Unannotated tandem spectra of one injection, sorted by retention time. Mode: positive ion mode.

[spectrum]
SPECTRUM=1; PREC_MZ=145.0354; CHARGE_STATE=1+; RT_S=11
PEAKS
m_z:138.991; I:2,
m_z:128.020; I:4,
m_z:122.020; I:34,
m_z:121.966; I:4,
m_z:120.981; I:11,
m_z:118.035; I:2,
m_z:116.966; I:1,
m_z:105.004; I:1,
m_z:102.971; I:26,
m_z:97.008; I:3,
m_z:86.956; I:1,
m_z:85.964; I:2,
m_z:84.960; I:100,
m_z:56.966; I:5

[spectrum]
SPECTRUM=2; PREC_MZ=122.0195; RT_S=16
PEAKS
m_z:122.019; I:100,
m_z:105.034; I:33,
m_z:105.004; I:9,
m_z:102.971; I:17,
m_z:99.004; I:7,
m_z:97.008; I:29,
m_z:96.045; I:3,
m_z:95.050; I:10,
m_z:94.065; I:3,
m_z:86.993; I:2,
m_z:84.960; I:69,
m_z:79.055; I:28,
m_z:78.998; I:3,
m_z:56.966; I:11

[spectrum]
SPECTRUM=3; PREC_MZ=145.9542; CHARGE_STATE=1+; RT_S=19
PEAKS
m_z:136.046; I:21,
m_z:128.020; I:100,
m_z:124.015; I:37,
m_z:123.965; I:27,
m_z:122.020; I:94,
m_z:121.967; I:19,
m_z:118.035; I:42,
m_z:116.967; I:24,
m_z:105.004; I:32,
m_z:100.025; I:31,
m_z:99.004; I:21,
m_z:86.957; I:21,
m_z:85.964; I:18,
m_z:84.960; I:61

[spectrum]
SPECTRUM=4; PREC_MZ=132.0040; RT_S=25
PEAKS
m_z:125.962; I:1,
m_z:122.020; I:8,
m_z:113.964; I:39,
m_z:108.959; I:21,
m_z:105.004; I:2,
m_z:102.971; I:2,
m_z:99.004; I:6,
m_z:90.948; I:65,
m_z:90.904; I:4,
m_z:86.097; I:3,
m_z:84.960; I:9,
m_z:73.938; I:1,
m_z:72.938; I:100,
m_z:56.966; I:2

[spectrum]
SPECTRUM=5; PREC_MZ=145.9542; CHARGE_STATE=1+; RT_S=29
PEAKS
m_z:136.046; I:19,
m_z:128.020; I:100,
m_z:124.015; I:31,
m_z:123.965; I:18,
m_z:123.014; I:20,
m_z:122.020; I:76,
m_z:118.035; I:40,
m_z:116.967; I:39,
m_z:105.004; I:29,
m_z:102.971; I:19,
m_z:100.025; I:33,
m_z:99.004; I:24,
m_z:86.956; I:22,
m_z:84.960; I:69

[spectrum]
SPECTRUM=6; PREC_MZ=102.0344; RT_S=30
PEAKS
m_z:99.004; I:2,
m_z:97.008; I:2,
m_z:91.011; I:1,
m_z:88.024; I:4,
m_z:85.029; I:2,
m_z:84.960; I:100,
m_z:79.018; I:2,
m_z:71.953; I:3,
m_z:61.040; I:1,
m_z:60.045; I:9,
m_z:57.071; I:1,
m_z:57.034; I:1,
m_z:56.966; I:49,
m_z:55.055; I:4

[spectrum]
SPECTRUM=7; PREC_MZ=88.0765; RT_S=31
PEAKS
m_z:88.077; I:5,
m_z:79.019; I:4,
m_z:77.018; I:2,
m_z:74.976; I:2,
m_z:70.066; I:1,
m_z:60.045; I:4,
m_z:56.966; I:100

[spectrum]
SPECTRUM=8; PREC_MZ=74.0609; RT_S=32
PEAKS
m_z:74.061; I:100,
m_z:58.030; I:2,
m_z:57.034; I:10,
m_z:56.966; I:8,
m_z:56.943; I:1,
m_z:56.050; I:15,
m_z:55.935; I:1

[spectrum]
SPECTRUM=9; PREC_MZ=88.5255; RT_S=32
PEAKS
m_z:86.019; I:1,
m_z:79.019; I:5,
m_z:77.018; I:2,
m_z:74.976; I:2,
m_z:60.045; I:4,
m_z:58.962; I:1,
m_z:56.966; I:100

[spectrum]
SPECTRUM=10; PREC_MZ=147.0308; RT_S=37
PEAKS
m_z:147.032; I:13,
m_z:136.046; I:14,
m_z:130.017; I:28,
m_z:129.021; I:32,
m_z:128.019; I:100,
m_z:123.014; I:10,
m_z:118.035; I:35,
m_z:110.009; I:10,
m_z:106.004; I:9,
m_z:105.004; I:37,
m_z:102.022; I:9,
m_z:101.026; I:10,
m_z:100.025; I:38,
m_z:86.993; I:19

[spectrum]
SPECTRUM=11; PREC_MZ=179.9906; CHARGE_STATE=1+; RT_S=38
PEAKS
m_z:163.002; I:2,
m_z:162.007; I:46,
m_z:155.975; I:2,
m_z:152.023; I:2,
m_z:151.009; I:2,
m_z:143.997; I:21,
m_z:134.013; I:9,
m_z:120.981; I:11,
m_z:117.980; I:2,
m_z:116.003; I:5,
m_z:105.034; I:6,
m_z:102.971; I:27,
m_z:84.960; I:100,
m_z:64.978; I:2

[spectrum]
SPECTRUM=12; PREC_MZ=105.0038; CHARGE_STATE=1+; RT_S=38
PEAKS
m_z:105.004; I:89,
m_z:87.994; I:10,
m_z:86.993; I:100,
m_z:69.984; I:9,
m_z:68.983; I:81

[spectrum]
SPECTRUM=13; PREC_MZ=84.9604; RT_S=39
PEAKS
m_z:84.960; I:49,
m_z:74.976; I:1,
m_z:71.953; I:8,
m_z:56.966; I:100

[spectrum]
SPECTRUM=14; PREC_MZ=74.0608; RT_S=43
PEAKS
m_z:74.061; I:100,
m_z:57.034; I:35,
m_z:56.050; I:70,
m_z:55.019; I:1

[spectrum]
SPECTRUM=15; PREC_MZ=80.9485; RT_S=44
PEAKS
m_z:80.949; I:14,
m_z:79.055; I:7,
m_z:76.912; I:2,
m_z:53.039; I:100,
m_z:51.024; I:2

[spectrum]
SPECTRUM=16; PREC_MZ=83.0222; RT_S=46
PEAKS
m_z:56.050; I:100,
m_z:55.055; I:66,
m_z:55.019; I:9

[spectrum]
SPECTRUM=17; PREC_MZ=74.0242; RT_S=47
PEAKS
m_z:74.024; I:10,
m_z:60.004; I:3,
m_z:59.038; I:3,
m_z:58.996; I:7,
m_z:58.030; I:7,
m_z:57.034; I:63,
m_z:56.050; I:100

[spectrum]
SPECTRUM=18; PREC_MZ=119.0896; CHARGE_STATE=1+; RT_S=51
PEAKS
m_z:119.090; I:95,
m_z:70.066; I:9,
m_z:60.077; I:7,
m_z:59.074; I:100,
m_z:58.066; I:77

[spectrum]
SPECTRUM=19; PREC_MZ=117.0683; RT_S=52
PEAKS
m_z:71.069; I:9,
m_z:70.066; I:100,
m_z:59.074; I:2,
m_z:58.066; I:2

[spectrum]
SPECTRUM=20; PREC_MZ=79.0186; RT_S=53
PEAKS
m_z:76.516; I:48,
m_z:74.976; I:2,
m_z:67.511; I:28,
m_z:61.041; I:9,
m_z:60.045; I:2,
m_z:59.074; I:4,
m_z:58.506; I:3,
m_z:58.066; I:4,
m_z:56.966; I:100

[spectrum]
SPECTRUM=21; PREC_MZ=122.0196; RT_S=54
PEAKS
m_z:122.020; I:59,
m_z:105.034; I:8,
m_z:105.004; I:12,
m_z:102.971; I:25,
m_z:99.004; I:4,
m_z:97.008; I:18,
m_z:95.050; I:4,
m_z:86.993; I:3,
m_z:86.956; I:2,
m_z:84.960; I:100,
m_z:79.055; I:7,
m_z:78.998; I:3,
m_z:61.041; I:11,
m_z:56.966; I:13

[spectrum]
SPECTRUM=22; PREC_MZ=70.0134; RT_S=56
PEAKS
m_z:68.050; I:37,
m_z:67.511; I:20,
m_z:56.966; I:100

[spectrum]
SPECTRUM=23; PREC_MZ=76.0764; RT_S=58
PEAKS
m_z:76.076; I:40,
m_z:60.077; I:2,
m_z:59.074; I:100,
m_z:58.066; I:98,
m_z:58.030; I:3,
m_z:56.966; I:6

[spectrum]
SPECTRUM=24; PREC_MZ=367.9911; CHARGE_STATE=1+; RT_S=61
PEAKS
m_z:324.002; I:13,
m_z:282.999; I:31,
m_z:280.013; I:6,
m_z:279.004; I:20,
m_z:264.988; I:100,
m_z:251.981; I:15,
m_z:239.009; I:60,
m_z:238.001; I:12,
m_z:236.970; I:14,
m_z:222.954; I:24,
m_z:207.991; I:20,
m_z:196.999; I:7,
m_z:196.975; I:17,
m_z:158.959; I:7

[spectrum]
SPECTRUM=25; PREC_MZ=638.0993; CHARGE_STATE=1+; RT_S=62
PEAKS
m_z:347.019; I:6,
m_z:303.026; I:5,
m_z:294.101; I:1,
m_z:293.098; I:27,
m_z:247.093; I:4,
m_z:161.064; I:3,
m_z:160.061; I:100,
m_z:134.045; I:1,
m_z:132.066; I:16

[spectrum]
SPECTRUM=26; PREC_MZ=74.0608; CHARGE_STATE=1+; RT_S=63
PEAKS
m_z:74.061; I:100,
m_z:59.037; I:1,
m_z:58.030; I:2,
m_z:58.006; I:1,
m_z:57.034; I:19,
m_z:56.966; I:15,
m_z:56.943; I:1,
m_z:56.050; I:19,
m_z:55.055; I:1

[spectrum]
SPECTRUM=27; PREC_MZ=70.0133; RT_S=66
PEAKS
m_z:67.511; I:16,
m_z:56.966; I:100

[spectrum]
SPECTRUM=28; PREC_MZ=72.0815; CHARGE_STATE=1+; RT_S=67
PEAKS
m_z:72.082; I:43,
m_z:57.058; I:34,
m_z:56.058; I:2,
m_z:56.050; I:7,
m_z:55.055; I:100,
m_z:53.039; I:3

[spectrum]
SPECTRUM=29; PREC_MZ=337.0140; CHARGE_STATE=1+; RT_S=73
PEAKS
m_z:317.057; I:13,
m_z:311.035; I:11,
m_z:285.057; I:8,
m_z:279.056; I:16,
m_z:268.047; I:9,
m_z:267.046; I:80,
m_z:249.034; I:10,
m_z:215.087; I:100,
m_z:204.025; I:22,
m_z:203.077; I:9,
m_z:197.076; I:64,
m_z:195.024; I:13,
m_z:141.998; I:19,
m_z:132.003; I:8

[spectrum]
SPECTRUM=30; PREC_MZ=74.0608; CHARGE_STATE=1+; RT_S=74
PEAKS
m_z:74.061; I:100,
m_z:71.058; I:1,
m_z:68.998; I:1,
m_z:58.030; I:4,
m_z:57.034; I:22,
m_z:56.966; I:25,
m_z:56.943; I:2,
m_z:56.058; I:3,
m_z:56.050; I:25,
m_z:55.935; I:1,
m_z:55.055; I:2

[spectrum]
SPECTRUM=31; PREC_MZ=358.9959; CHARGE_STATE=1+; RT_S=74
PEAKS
m_z:339.038; I:10,
m_z:315.009; I:10,
m_z:290.030; I:11,
m_z:289.027; I:100,
m_z:281.033; I:6,
m_z:271.017; I:9,
m_z:269.049; I:13,
m_z:264.051; I:7,
m_z:263.048; I:56,
m_z:246.040; I:6,
m_z:245.038; I:80,
m_z:237.068; I:26,
m_z:219.058; I:29,
m_z:201.157; I:7

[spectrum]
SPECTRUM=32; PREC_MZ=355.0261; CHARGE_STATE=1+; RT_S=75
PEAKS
m_z:355.023; I:6,
m_z:312.036; I:7,
m_z:311.035; I:48,
m_z:293.025; I:11,
m_z:285.056; I:15,
m_z:268.046; I:12,
m_z:267.046; I:100,
m_z:266.050; I:3,
m_z:249.034; I:12,
m_z:215.087; I:48,
m_z:197.076; I:29,
m_z:195.025; I:8,
m_z:156.013; I:2,
m_z:141.998; I:7

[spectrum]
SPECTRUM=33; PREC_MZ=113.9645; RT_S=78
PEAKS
m_z:112.012; I:22,
m_z:103.007; I:100,
m_z:95.017; I:19,
m_z:94.002; I:46,
m_z:90.948; I:2,
m_z:86.072; I:6,
m_z:84.996; I:4,
m_z:75.991; I:1,
m_z:72.938; I:12,
m_z:68.050; I:1,
m_z:62.991; I:3,
m_z:56.966; I:3

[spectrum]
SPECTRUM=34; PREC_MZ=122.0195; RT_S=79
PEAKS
m_z:122.019; I:100,
m_z:105.034; I:8,
m_z:105.004; I:16,
m_z:103.006; I:8,
m_z:102.971; I:26,
m_z:99.004; I:6,
m_z:97.008; I:29,
m_z:95.061; I:3,
m_z:95.050; I:4,
m_z:86.993; I:3,
m_z:84.960; I:100,
m_z:79.055; I:7,
m_z:65.006; I:3,
m_z:56.966; I:14

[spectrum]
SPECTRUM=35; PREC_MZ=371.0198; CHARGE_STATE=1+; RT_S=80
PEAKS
m_z:355.026; I:9,
m_z:311.035; I:57,
m_z:293.025; I:8,
m_z:285.056; I:15,
m_z:268.048; I:9,
m_z:267.046; I:100,
m_z:249.035; I:9,
m_z:215.087; I:37,
m_z:199.056; I:10,
m_z:197.076; I:21,
m_z:195.025; I:7,
m_z:183.025; I:4,
m_z:156.014; I:4,
m_z:141.998; I:13

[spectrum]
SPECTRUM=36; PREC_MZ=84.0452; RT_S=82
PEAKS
m_z:84.045; I:90,
m_z:71.953; I:6,
m_z:57.034; I:8,
m_z:56.966; I:100,
m_z:56.050; I:35

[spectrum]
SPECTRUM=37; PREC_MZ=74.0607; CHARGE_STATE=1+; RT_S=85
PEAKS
m_z:74.061; I:100,
m_z:59.037; I:1,
m_z:58.029; I:3,
m_z:57.034; I:29,
m_z:56.966; I:27,
m_z:56.943; I:3,
m_z:56.050; I:24,
m_z:55.935; I:1,
m_z:55.055; I:1

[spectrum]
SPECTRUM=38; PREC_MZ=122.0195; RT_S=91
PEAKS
m_z:122.019; I:50,
m_z:105.034; I:4,
m_z:105.004; I:14,
m_z:102.971; I:25,
m_z:99.004; I:3,
m_z:97.008; I:15,
m_z:95.050; I:2,
m_z:86.993; I:3,
m_z:86.956; I:1,
m_z:85.964; I:3,
m_z:84.960; I:100,
m_z:79.055; I:4,
m_z:78.998; I:2,
m_z:56.966; I:14

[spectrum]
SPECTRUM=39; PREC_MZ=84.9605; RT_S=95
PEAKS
m_z:84.960; I:52,
m_z:71.953; I:7,
m_z:57.034; I:2,
m_z:56.966; I:100,
m_z:56.050; I:4

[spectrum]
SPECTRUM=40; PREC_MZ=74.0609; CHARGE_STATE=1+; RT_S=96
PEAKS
m_z:74.061; I:100,
m_z:63.444; I:1,
m_z:58.030; I:5,
m_z:57.035; I:25,
m_z:56.966; I:37,
m_z:56.943; I:6,
m_z:56.669; I:1,
m_z:56.051; I:30,
m_z:55.055; I:9

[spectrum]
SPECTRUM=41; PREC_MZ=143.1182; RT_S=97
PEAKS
m_z:143.118; I:45,
m_z:131.974; I:1,
m_z:120.981; I:3,
m_z:113.964; I:2,
m_z:102.971; I:15,
m_z:84.960; I:100,
m_z:84.082; I:10,
m_z:56.966; I:3

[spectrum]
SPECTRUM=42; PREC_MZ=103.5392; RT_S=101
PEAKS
m_z:101.037; I:3,
m_z:92.031; I:13,
m_z:84.960; I:100,
m_z:83.026; I:4,
m_z:71.953; I:3,
m_z:61.040; I:2,
m_z:60.082; I:2,
m_z:60.045; I:2,
m_z:58.066; I:8,
m_z:56.966; I:51,
m_z:55.055; I:3

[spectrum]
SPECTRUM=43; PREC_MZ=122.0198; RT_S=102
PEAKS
m_z:122.020; I:49,
m_z:105.034; I:4,
m_z:105.004; I:13,
m_z:102.971; I:26,
m_z:99.004; I:3,
m_z:97.008; I:13,
m_z:96.045; I:3,
m_z:95.050; I:3,
m_z:86.993; I:3,
m_z:85.964; I:3,
m_z:84.960; I:100,
m_z:80.050; I:7,
m_z:79.055; I:3,
m_z:56.966; I:14

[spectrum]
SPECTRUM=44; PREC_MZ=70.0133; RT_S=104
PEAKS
m_z:67.511; I:20,
m_z:56.966; I:100

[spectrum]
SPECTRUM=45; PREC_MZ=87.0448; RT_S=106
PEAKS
m_z:87.045; I:27,
m_z:79.019; I:7,
m_z:74.976; I:1,
m_z:60.045; I:1,
m_z:56.966; I:100

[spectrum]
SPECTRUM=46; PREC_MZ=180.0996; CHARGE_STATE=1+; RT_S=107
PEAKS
m_z:180.100; I:100,
m_z:163.003; I:6,
m_z:162.007; I:11,
m_z:161.969; I:5,
m_z:155.975; I:5,
m_z:133.975; I:5,
m_z:129.979; I:6,
m_z:120.981; I:5,
m_z:117.980; I:19,
m_z:111.969; I:7,
m_z:105.034; I:9,
m_z:102.971; I:8,
m_z:98.985; I:5,
m_z:84.960; I:26

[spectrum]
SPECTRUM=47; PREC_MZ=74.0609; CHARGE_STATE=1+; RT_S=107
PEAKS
m_z:74.061; I:100,
m_z:67.522; I:1,
m_z:66.123; I:1,
m_z:64.618; I:1,
m_z:59.037; I:1,
m_z:58.030; I:5,
m_z:57.372; I:1,
m_z:57.034; I:22,
m_z:56.966; I:39,
m_z:56.943; I:2,
m_z:56.050; I:30,
m_z:55.935; I:2,
m_z:55.055; I:2

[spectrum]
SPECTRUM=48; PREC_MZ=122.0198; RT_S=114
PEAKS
m_z:122.020; I:41,
m_z:105.034; I:3,
m_z:105.004; I:13,
m_z:102.971; I:25,
m_z:99.004; I:3,
m_z:97.008; I:11,
m_z:95.050; I:2,
m_z:86.993; I:3,
m_z:86.956; I:2,
m_z:85.964; I:3,
m_z:84.960; I:100,
m_z:80.050; I:1,
m_z:79.055; I:3,
m_z:56.966; I:16

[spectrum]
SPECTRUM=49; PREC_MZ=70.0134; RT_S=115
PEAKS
m_z:67.511; I:24,
m_z:66.927; I:4,
m_z:56.966; I:100

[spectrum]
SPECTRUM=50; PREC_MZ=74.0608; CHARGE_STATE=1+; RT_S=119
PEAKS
m_z:74.061; I:100,
m_z:71.349; I:1,
m_z:58.029; I:6,
m_z:57.034; I:23,
m_z:56.966; I:51,
m_z:56.943; I:8,
m_z:56.050; I:33,
m_z:55.935; I:2,
m_z:55.055; I:2,
m_z:54.725; I:1

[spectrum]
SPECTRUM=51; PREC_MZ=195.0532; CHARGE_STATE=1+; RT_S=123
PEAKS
m_z:195.053; I:8,
m_z:190.964; I:41,
m_z:177.981; I:5,
m_z:177.007; I:8,
m_z:176.981; I:100,
m_z:173.022; I:7,
m_z:172.975; I:4,
m_z:172.953; I:48,
m_z:154.941; I:6,
m_z:153.014; I:4,
m_z:99.004; I:4,
m_z:91.054; I:5,
m_z:84.960; I:6,
m_z:56.966; I:7

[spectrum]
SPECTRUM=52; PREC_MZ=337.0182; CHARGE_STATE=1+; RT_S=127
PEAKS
m_z:325.040; I:39,
m_z:250.982; I:44,
m_z:233.060; I:42,
m_z:220.971; I:29,
m_z:206.956; I:17,
m_z:206.058; I:16,
m_z:197.033; I:46,
m_z:191.049; I:43,
m_z:179.023; I:52,
m_z:165.034; I:77,
m_z:161.012; I:15,
m_z:149.019; I:100,
m_z:123.024; I:19,
m_z:84.960; I:19

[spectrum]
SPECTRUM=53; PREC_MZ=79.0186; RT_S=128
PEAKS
m_z:79.018; I:1,
m_z:76.516; I:45,
m_z:74.976; I:2,
m_z:67.511; I:28,
m_z:61.041; I:1,
m_z:58.505; I:4,
m_z:56.966; I:100

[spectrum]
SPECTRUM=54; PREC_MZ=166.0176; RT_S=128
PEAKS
m_z:161.012; I:16,
m_z:149.019; I:11,
m_z:141.014; I:6,
m_z:125.019; I:15,
m_z:124.043; I:64,
m_z:123.024; I:6,
m_z:120.981; I:12,
m_z:102.971; I:26,
m_z:99.021; I:11,
m_z:99.004; I:45,
m_z:97.008; I:9,
m_z:84.960; I:100,
m_z:69.034; I:11,
m_z:56.966; I:13

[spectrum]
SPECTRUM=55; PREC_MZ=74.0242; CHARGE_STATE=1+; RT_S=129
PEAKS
m_z:74.024; I:3,
m_z:57.349; I:3,
m_z:57.034; I:40,
m_z:56.966; I:100,
m_z:56.943; I:5,
m_z:56.681; I:3,
m_z:56.050; I:48,
m_z:55.935; I:4,
m_z:55.055; I:6

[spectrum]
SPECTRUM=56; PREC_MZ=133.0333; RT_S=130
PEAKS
m_z:87.100; I:11,
m_z:86.097; I:100,
m_z:70.074; I:1,
m_z:69.071; I:11

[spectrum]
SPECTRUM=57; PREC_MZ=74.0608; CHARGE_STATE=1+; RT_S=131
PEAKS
m_z:74.061; I:100,
m_z:58.030; I:7,
m_z:57.034; I:26,
m_z:56.966; I:60,
m_z:56.943; I:8,
m_z:56.050; I:30,
m_z:55.935; I:2,
m_z:55.055; I:2

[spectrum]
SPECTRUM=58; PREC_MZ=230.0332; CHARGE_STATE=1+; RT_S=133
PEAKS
m_z:212.946; I:5,
m_z:207.018; I:23,
m_z:206.034; I:6,
m_z:189.007; I:4,
m_z:188.103; I:31,
m_z:179.023; I:65,
m_z:165.006; I:4,
m_z:161.012; I:100,
m_z:143.001; I:17,
m_z:102.971; I:6,
m_z:84.960; I:42,
m_z:69.904; I:4,
m_z:56.966; I:6,
m_z:54.927; I:4

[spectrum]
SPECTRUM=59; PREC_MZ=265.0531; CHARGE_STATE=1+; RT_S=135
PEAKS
m_z:265.056; I:8,
m_z:237.063; I:10,
m_z:219.053; I:20,
m_z:207.016; I:4,
m_z:201.043; I:10,
m_z:197.027; I:100,
m_z:196.020; I:10,
m_z:193.004; I:5,
m_z:179.016; I:44,
m_z:161.012; I:28,
m_z:125.917; I:4,
m_z:94.083; I:4,
m_z:88.040; I:6,
m_z:56.966; I:6

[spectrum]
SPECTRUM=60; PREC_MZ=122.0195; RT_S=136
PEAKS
m_z:122.020; I:37,
m_z:105.034; I:3,
m_z:105.004; I:12,
m_z:102.971; I:27,
m_z:99.004; I:2,
m_z:97.992; I:3,
m_z:97.008; I:10,
m_z:95.050; I:2,
m_z:86.993; I:3,
m_z:85.964; I:3,
m_z:84.961; I:100,
m_z:79.055; I:3,
m_z:69.034; I:5,
m_z:56.966; I:26

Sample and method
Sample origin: Equus caballus
Health: equine metabolic syndrome
Material: blood plasma
Method: dd-MS2 acquisition
Study: Metabolomics Workbench ST000244 - GNPS - Metabolomic Diagnosis in Horse
Repository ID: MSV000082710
